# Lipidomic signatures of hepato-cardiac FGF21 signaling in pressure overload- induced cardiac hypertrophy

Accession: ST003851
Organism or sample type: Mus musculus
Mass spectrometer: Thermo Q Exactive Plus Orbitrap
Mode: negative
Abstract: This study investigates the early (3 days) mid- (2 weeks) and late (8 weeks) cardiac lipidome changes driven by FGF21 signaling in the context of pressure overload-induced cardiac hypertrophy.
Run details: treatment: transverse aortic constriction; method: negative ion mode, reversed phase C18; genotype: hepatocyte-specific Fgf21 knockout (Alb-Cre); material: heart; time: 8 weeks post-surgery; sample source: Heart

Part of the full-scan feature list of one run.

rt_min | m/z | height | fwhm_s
19.00 | 153.0657 | 6.6e4 | 16
19.00 | 164.9957 | 6.4e4 | 20
19.00 | 215.0919 | 5.7e4 | 12
19.01 | 174.0761 | 2.3e5 | 8
19.01 | 281.1623 | 1.9e5 | 6
19.01 | 209.0925 | 1.3e5 | 11
19.01 | 251.1402 | 1.3e5 | 10
19.01 | 295.1779 | 1.1e5 | 6
19.01 | 255.1351 | 1.0e5 | 9
19.01 | 221.0241 | 1.0e5 | 6
19.01 | 249.9782 | 8.6e4 | 7
19.01 | 240.1352 | 8.6e4 | 6
19.01 | 175.0502 | 8.2e4 | 23
19.01 | 214.1191 | 7.9e4 | 5
19.01 | 183.1129 | 6.5e4 | 7
19.01 | 294.1830 | 6.5e4 | 6
19.01 | 223.1196 | 6.0e4 | 5
19.02 | 859.5888 | 2.2e5 | 6
19.02 | 213.1239 | 1.8e5 | 6
19.02 | 199.1080 | 1.6e5 | 8
19.02 | 182.0925 | 1.3e5 | 7
19.02 | 169.0971 | 1.2e5 | 8
19.02 | 206.1292 | 1.2e5 | 9
19.02 | 223.1083 | 1.1e5 | 12
19.02 | 225.0876 | 1.1e5 | 10
19.02 | 280.1670 | 1.0e5 | 6
19.02 | 225.1240 | 9.6e4 | 11
19.02 | 234.1245 | 8.7e4 | 10
19.02 | 227.1033 | 7.2e4 | 10
19.02 | 240.0988 | 7.1e4 | 8
19.02 | 197.0924 | 6.7e4 | 8
19.02 | 233.1293 | 6.6e4 | 13
19.02 | 252.1354 | 5.8e4 | 6
19.02 | 189.0660 | 5.7e4 | 4
19.04 | 227.1397 | 1.5e5 | 8
19.04 | 248.9605 | 1.4e5 | 5
19.04 | 235.1085 | 1.4e5 | 37
19.04 | 249.1245 | 1.1e5 | 9
19.04 | 224.1036 | 1.1e5 | 9
19.04 | 316.9484 | 1.0e5 | 3
